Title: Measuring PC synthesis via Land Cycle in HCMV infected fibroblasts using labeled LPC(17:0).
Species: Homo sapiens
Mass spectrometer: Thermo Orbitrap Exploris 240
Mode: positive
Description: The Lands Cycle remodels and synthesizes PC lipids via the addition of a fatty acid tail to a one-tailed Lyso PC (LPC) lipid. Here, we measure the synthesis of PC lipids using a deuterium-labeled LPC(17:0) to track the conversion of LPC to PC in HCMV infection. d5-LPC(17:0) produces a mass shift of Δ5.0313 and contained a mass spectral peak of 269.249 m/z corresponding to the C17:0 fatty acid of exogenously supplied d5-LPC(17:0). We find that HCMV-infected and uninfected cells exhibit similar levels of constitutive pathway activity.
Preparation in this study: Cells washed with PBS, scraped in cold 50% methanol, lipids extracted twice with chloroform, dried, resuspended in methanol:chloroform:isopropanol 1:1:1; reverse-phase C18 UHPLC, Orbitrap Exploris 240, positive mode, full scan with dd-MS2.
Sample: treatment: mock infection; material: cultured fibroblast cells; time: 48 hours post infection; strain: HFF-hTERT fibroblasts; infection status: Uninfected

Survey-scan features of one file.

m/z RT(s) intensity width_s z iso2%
846.6799 509 4.9e5 4 1 -
824.6985 509 3.7e5 5 1 -
610.6248 509 1.4e5 4 - -
653.5118 509 9.5e4 6 - -
634.5426 509 8.8e4 8 - -
371.3157 509 7.8e4 21 - -
558.4214 509 5.3e4 42 - -
732.6500 510 8.9e4 6 - -
477.9430 510 8.6e4 14 - -
871.6945 510 8.1e4 9 - -
278.2454 510 8.0e4 36 - -
976.7668 510 7.3e4 4 - -
573.5331 511 3.0e5 4 1 -
862.6853 511 1.3e5 9 - -
826.5697 511 1.2e5 8 1 -
768.5551 511 6.8e4 7 - -
821.6775 511 7.0e5 11 - -
854.6634 511 4.9e5 13 1 -
684.5901 511 3.6e5 4 1 -
638.6560 511 3.0e5 4 1 -
801.6578 511 2.3e5 9 - -
756.6351 511 2.3e5 6 1 -
749.7135 511 2.1e5 3 - -
819.1894 511 2.0e5 4 1 -
818.1887 511 1.8e5 5 - -
848.6524 511 1.7e5 6 - -
764.6383 511 1.6e5 35 - -
380.3523 511 1.5e5 5 - -
1152.8339 511 7.6e4 4 - -
916.6784 511 7.5e4 6 - -
848.6155 511 7.2e4 9 - -
824.6700 512 4.0e5 5 - -
792.5894 512 2.1e5 8 1 -
859.6948 512 1.9e5 11 - -
648.6296 512 1.7e5 3 - -
973.6567 512 1.1e5 8 - -
895.6417 512 1.0e5 7 1 -
777.5485 512 6.8e4 31 - -
770.6059 513 5.4e5 9 1 -
804.5886 513 3.9e5 8 1 -
814.5672 513 9.0e4 7 - -
314.2771 513 6.9e4 5 - -
363.1568 513 6.4e4 30 - -
514.3947 513 5.9e4 5 - -
358.3679 513 5.7e4 6 - -
800.6520 513 3.8e5 12 - -
905.6692 513 3.5e5 10 1 -
899.6523 513 1.3e5 10 - -
666.6150 513 1.1e5 3 - -
668.6191 513 1.1e5 6 - -
922.6595 513 1.0e5 9 - -
330.3051 513 9.1e4 4 - -
812.6512 513 8.9e4 8 - -
918.6738 513 6.5e4 8 - -
617.5874 514 7.4e5 4 1 -
622.5430 514 5.4e5 4 1 -
701.6814 514 5.2e5 4 1 -
339.2894 514 3.0e5 7 1 -
596.5976 514 3.0e5 4 1 -
654.6032 514 2.7e5 5 1 -
740.6576 514 2.7e5 5 1 -
582.5503 514 2.5e5 5 1 -
595.5293 514 1.4e5 4 1 -
661.5184 514 1.2e5 4 1 -
1164.8333 514 1.0e5 4 1 -
754.6724 514 1.0e5 4 - -
1186.8155 514 8.4e4 4 - -
656.5627 514 7.6e4 4 - -
687.6663 514 7.3e4 4 - -
703.5745 514 6.4e4 8 - -
681.4843 514 5.5e4 7 - -
849.6812 514 6.4e5 9 1 -
682.6345 514 3.8e5 6 1 -
633.4857 514 1.9e5 5 1 -
808.6210 514 1.3e5 13 1 -
325.2737 514 8.7e4 5 - -
673.6122 514 6.7e4 4 - -
377.1960 514 5.9e4 20 - -
705.6868 514 5.8e4 3 - -
332.3207 515 1.2e5 5 - -
908.6445 515 5.2e4 5 - -
800.6981 516 7.0e5 4 - -
773.7309 516 2.9e5 4 1 -
733.7181 516 1.7e5 4 1 -
694.5920 516 1.2e5 3 - -
917.6705 516 1.1e5 12 - -
901.8178 516 1.1e5 3 1 -
720.5902 516 7.7e4 9 - -
772.7341 516 6.8e4 4 - -
784.6645 516 6.2e4 8 - -
830.6022 516 5.5e4 4 - -
834.5232 516 5.4e4 7 - -
531.4618 516 5.4e4 7 - -
763.6370 516 5.2e4 5 - -
575.5010 516 5.1e4 6 - -
478.9509 516 8.6e4 16 - -
405.2101 516 6.1e4 23 - -
813.5449 517 6.2e4 7 - -
644.5958 518 1.1e5 3 - -
893.6822 518 1.0e5 17 - -
622.6135 518 5.2e5 4 1 -
590.5872 518 2.6e5 4 1 -
847.6949 518 2.2e5 14 - -
666.6396 518 1.4e5 5 1 -
478.4490 518 1.4e5 17 - -
723.7340 518 1.2e5 3 - -
709.7184 518 1.1e5 3 - -
630.5796 518 1.0e5 3 - -
866.7442 518 9.0e4 6 1 -
623.5009 518 8.5e4 4 - -
798.6001 518 7.1e4 13 - -
488.3008 518 5.7e4 7 - -
758.6061 519 6.2e5 8 1 -
826.7136 519 3.4e5 4 - -
608.5977 519 1.6e5 4 - -
618.5460 519 9.5e4 3 - -
702.6400 519 6.8e4 3 - -
848.6963 519 4.3e5 6 - -
609.5926 519 3.2e5 4 1 -
710.7138 519 2.7e5 4 1 -
780.5889 519 2.7e5 7 1 -
782.6507 519 1.5e5 6 1 -
878.6886 519 1.0e5 4 - -
696.6978 519 8.5e4 3 - -
686.5724 519 8.0e4 4 - -
836.6149 519 7.6e4 9 - -
296.2949 519 7.1e4 4 - -
631.5781 519 6.9e4 3 - -
766.6742 519 6.1e4 5 - -
563.5013 519 5.4e4 3 - -
913.8180 520 2.8e5 4 1 -
794.6874 520 2.7e5 4 1 -
632.6344 520 9.9e4 3 - -
902.6660 520 9.7e4 5 - -
680.6194 520 9.1e4 7 1 -
691.5273 520 5.7e4 3 - -
722.6662 521 7.4e5 8 1 17
659.5014 521 6.1e4 6 - -
327.2894 521 4.8e5 4 1 -
698.2553 521 4.2e5 4 1 50
313.2738 521 3.9e5 4 1 -
610.5429 521 1.8e5 4 1 -
689.6815 521 1.4e5 4 1 -
603.5347 522 5.9e5 6 1 -
656.5970 522 5.8e5 4 1 12
735.7342 522 4.2e5 5 1 20
694.7188 522 2.9e5 4 1 -
728.6571 522 2.4e5 5 1 -
642.6011 522 2.1e5 5 1 -
570.5501 522 1.5e5 5 1 -
853.7141 522 1.4e5 11 - -
649.5180 522 1.1e5 6 1 -
621.4844 522 1.1e5 4 1 -
761.7309 522 1.1e5 5 1 -
583.5298 522 1.1e5 4 - -
742.6734 522 9.8e4 4 - -
721.7186 522 9.4e4 4 - -
692.6553 522 8.7e4 4 - -
673.4990 522 7.1e4 4 - -
852.6460 522 6.2e4 15 1 -
806.7097 522 5.7e4 7 - -
655.5273 522 5.2e4 6 - -
730.6138 523 4.1e5 4 1 15
825.6830 523 3.3e5 9 - -
670.6341 523 3.2e5 4 1 -
838.7144 523 2.5e5 4 1 -
892.6801 523 1.6e5 18 - -
880.6787 523 1.4e5 16 1 -
680.7032 523 1.2e5 4 - -
520.5089 523 8.5e4 3 - -
818.6043 523 8.4e4 6 - -
674.5047 523 7.7e4 18 - -
732.6495 523 7.2e4 4 - -
709.6535 523 6.5e4 6 - -
772.6650 523 5.3e4 5 - -
662.5723 523 3.6e5 5 1 -
860.6963 523 3.1e5 4 1 -
667.5272 523 2.4e5 5 1 -
721.5952 523 8.8e4 4 - -
798.5261 523 5.7e4 11 - -
868.6793 525 4.5e5 13 1 -
784.6217 525 3.9e5 7 1 -
830.6668 525 2.9e5 15 1 -
746.6660 525 2.3e5 5 1 -
788.6511 525 1.4e5 8 1 57
826.6861 525 1.1e5 9 - -
850.6671 525 1.1e5 11 - -
892.7599 525 9.6e4 8 1 -
812.6519 525 8.6e4 8 - -
854.7183 525 8.5e4 9 - -
846.6824 525 6.9e4 11 - -
873.7101 525 6.7e4 19 1 -
601.4864 525 6.1e4 27 - -
787.6396 525 5.6e4 7 - -
806.6038 525 1.7e5 7 1 -
809.6723 525 1.1e5 6 - -
828.5844 525 6.1e4 4 - -
766.5806 525 6.1e4 30 - -
851.6986 526 4.5e5 11 1 -
672.6288 526 1.0e5 6 - -
919.6866 526 1.0e5 13 1 -
835.6653 526 1.0e5 8 1 -
922.6599 526 9.6e4 14 1 -
589.5167 526 7.4e4 9 - -
967.6392 526 7.1e4 6 - -
694.6108 526 5.3e4 4 - -
706.6132 527 1.5e5 5 1 -
655.5274 527 1.2e5 4 1 -
870.6860 527 7.6e4 13 - -
832.6705 527 7.0e4 10 - -
548.5040 527 6.9e4 4 - -
344.3209 527 6.0e4 3 - -
749.7495 527 5.6e4 4 - -
631.6027 528 5.1e5 4 1 -
636.5588 528 3.5e5 4 1 -
715.6973 528 3.3e5 4 1 15
610.6136 528 2.2e5 5 1 -
696.6504 528 2.1e5 6 1 -
650.5720 528 2.0e5 4 1 -
332.3208 528 7.8e4 4 - -
689.5893 528 7.1e4 4 - -
918.6946 528 6.7e4 10 - -
701.6814 528 5.9e4 3 - -
676.5881 528 5.3e4 6 - -
609.5458 528 5.2e4 4 - -
596.5662 528 1.7e5 4 1 -
668.6187 528 1.2e5 6 1 -
734.6663 528 1.0e5 4 1 -
647.5020 528 8.5e4 4 - -
836.6964 529 6.7e5 4 - -
814.7140 529 5.5e5 4 - -
591.5348 529 5.5e5 5 1 8
754.6709 529 1.0e5 4 1 -
688.5879 529 8.2e4 4 - -
915.8341 529 7.9e4 4 1 -
681.4841 529 5.8e4 8 - -
772.6825 529 5.6e4 3 - -
863.6964 530 3.4e5 11 1 15
660.6321 530 1.6e5 4 1 -
642.6167 530 1.5e5 4 1 -
824.6146 530 1.0e5 7 1 -
654.6397 530 5.6e4 5 - -
834.6367 530 7.3e4 4 - -
931.6855 530 7.1e4 8 - -
488.3008 530 6.0e4 9 - -
567.5352 530 5.4e4 6 - -
763.7486 531 1.0e5 3 1 -
721.5955 531 4.9e5 4 1 13
658.6107 531 3.7e5 4 1 -
716.6401 531 3.4e5 4 1 -
737.7498 531 2.8e5 4 1 -
800.7341 531 2.4e5 4 1 -
681.6027 531 1.8e5 4 1 -
749.7291 531 1.5e5 3 1 -
618.6179 531 1.3e5 4 - -
685.4359 531 7.5e4 45 - -
786.7179 531 7.0e4 3 - -
862.7126 532 1.8e5 7 - -
840.7296 532 9.9e4 4 - -
575.5010 532 7.5e4 5 - -
856.6791 533 3.7e5 13 1 -
772.6215 533 3.3e5 7 1 -
828.6483 533 3.2e5 7 1 -
848.6957 533 2.8e5 4 1 -
794.6040 533 1.4e5 6 - -
776.6521 533 1.3e5 13 - -
709.7181 533 1.3e5 4 - -
850.6301 533 1.1e5 6 1 -
664.6238 533 8.5e4 5 - -
732.6292 533 7.7e4 7 1 -
586.5922 533 6.7e4 3 - -
740.6399 533 5.8e4 7 - -
826.7134 533 2.7e5 4 - -
663.4955 533 1.8e5 5 1 -
810.6366 533 8.9e4 13 - -
724.6452 533 7.1e4 4 1 -
816.5841 533 6.0e4 3 - -
652.5877 534 1.9e5 8 1 -
669.5777 534 1.7e5 6 - -
715.5092 534 1.2e5 4 - -
656.6545 534 1.2e5 4 - -
481.4251 535 6.4e5 6 1 11
577.5169 535 2.5e5 4 1 -
555.5346 535 2.0e5 4 1 -
537.5228 535 2.0e5 4 - -
625.5405 535 1.2e5 5 1 -
696.6078 535 3.2e5 4 1 -
612.6079 535 2.1e5 4 1 -
624.5587 535 1.8e5 4 1 -
774.7494 535 1.7e5 5 - -
665.5908 535 1.5e5 5 - -
686.5851 535 1.4e5 4 1 -
657.5428 535 1.2e5 7 - -
721.7189 535 1.1e5 4 - -
737.6853 535 1.1e5 4 - -
332.3207 535 9.8e4 5 - -
1295.1457 535 9.6e4 4 1 -
692.6368 535 8.6e4 4 - -
714.6193 535 8.6e4 2 - -
733.6994 535 8.0e4 4 - -
707.5413 535 7.6e4 6 - -
592.6029 535 6.9e4 4 - -
462.1466 535 6.2e4 35 - -
813.5451 535 5.5e4 11 - -
775.7462 536 7.4e5 4 1 14
735.7339 536 6.9e5 5 1 -
674.6253 536 4.3e5 5 1 -
707.7024 536 2.3e5 4 1 -
619.6021 536 2.1e5 4 1 -
692.6665 536 1.9e5 4 - -
1319.2359 536 1.9e5 3 - -
703.6972 536 1.8e5 4 1 -
761.7302 536 1.6e5 4 1 -
738.5987 536 1.5e5 4 1 -
1318.2319 536 1.4e5 4 - -
736.6810 536 1.2e5 8 - -
793.7565 536 1.1e5 4 1 -
695.6118 536 1.1e5 3 - -
766.6548 536 1.0e5 13 1 -
757.6923 536 1.0e5 4 - -
732.5824 536 7.4e4 4 - -
617.5489 536 6.3e4 3 - -
214.2165 536 6.2e4 23 - -
1267.1496 536 5.0e5 4 1 43
597.5454 536 3.0e5 5 1 -
894.6947 536 2.4e5 14 1 -
1244.0607 536 1.6e5 4 1 -
883.6983 536 1.3e5 14 1 -
584.5655 536 1.1e5 6 - -
789.7621 536 9.8e4 6 - -
688.1999 536 7.9e4 65 - -
858.6858 536 7.9e4 17 - -
514.3948 536 6.5e4 5 - -
874.7123 536 6.4e4 6 - -
728.5692 536 6.2e4 4 - -
777.6558 536 5.9e4 17 - -
820.7257 536 5.5e4 8 - -
742.6728 537 3.9e5 6 1 14
658.5784 537 1.6e5 6 1 -
663.5338 537 1.6e5 6 1 -
1009.8045 537 1.2e5 4 1 -
784.7199 537 9.6e4 4 - -
811.6405 537 7.5e4 8 - -
313.2737 538 5.7e5 5 1 -
635.5013 538 5.6e5 4 1 -
687.5148 538 4.0e5 5 1 -
670.6345 538 3.0e5 3 1 -
826.6672 538 1.6e5 18 1 -
1211.1087 538 1.3e5 3 1 -
677.4858 538 1.1e5 5 - -
681.4989 538 1.1e5 4 - -
696.6498 538 1.0e5 6 - -
786.6795 538 8.3e4 4 - -
749.4855 538 8.1e4 4 - -
451.3614 538 7.8e4 21 - -
377.1960 538 7.1e4 24 - -
866.7163 538 6.4e4 11 - -
818.6609 538 6.1e4 11 - -
802.6672 538 3.1e5 13 1 16
641.5825 538 2.0e5 3 - -
755.5026 538 1.6e5 4 1 -
840.7028 538 1.5e5 9 - -
628.5864 538 1.2e5 5 - -
704.5037 538 1.0e5 2 - -
907.6868 538 7.8e4 7 - -
679.4305 538 7.6e4 4 - -
209.2012 538 5.5e4 9 - -
780.5518 538 5.4e4 3 - -
665.4603 538 5.4e4 27 - -
784.6669 540 2.0e5 5 1 -
676.6596 540 1.0e5 4 - -
751.5627 540 5.6e4 15 - -
680.7031 540 4.6e5 4 1 13
603.5331 540 1.9e5 6 1 -
666.6872 540 1.6e5 4 1 -
682.6709 540 1.4e5 5 1 -
563.5397 540 1.4e5 4 1 -
868.7603 540 1.0e5 4 - -
638.6563 540 5.9e4 4 - -
694.5379 540 5.4e4 26 - -
843.7310 541 6.6e5 11 1 17
844.6796 541 3.0e5 14 - -
882.6948 541 1.9e5 15 - -
606.6186 541 1.9e5 4 1 -
865.7137 541 1.1e5 12 - -
601.5642 541 1.1e5 4 - -
792.6706 541 1.0e5 18 - -
876.6855 541 7.5e4 11 - -
846.6806 541 6.6e4 18 - -
630.5568 541 6.4e4 11 - -
888.7295 541 6.4e4 12 - -
876.7649 541 6.0e4 14 - -
866.6613 541 5.3e4 9 - -
664.5879 541 4.4e5 4 1 -
646.6101 541 2.1e5 4 1 -
725.7491 541 1.8e5 4 1 -
850.7117 541 1.8e5 5 - -
828.7304 541 1.4e5 5 - -
748.6819 542 2.8e5 5 1 -
669.5432 542 2.4e5 5 1 -
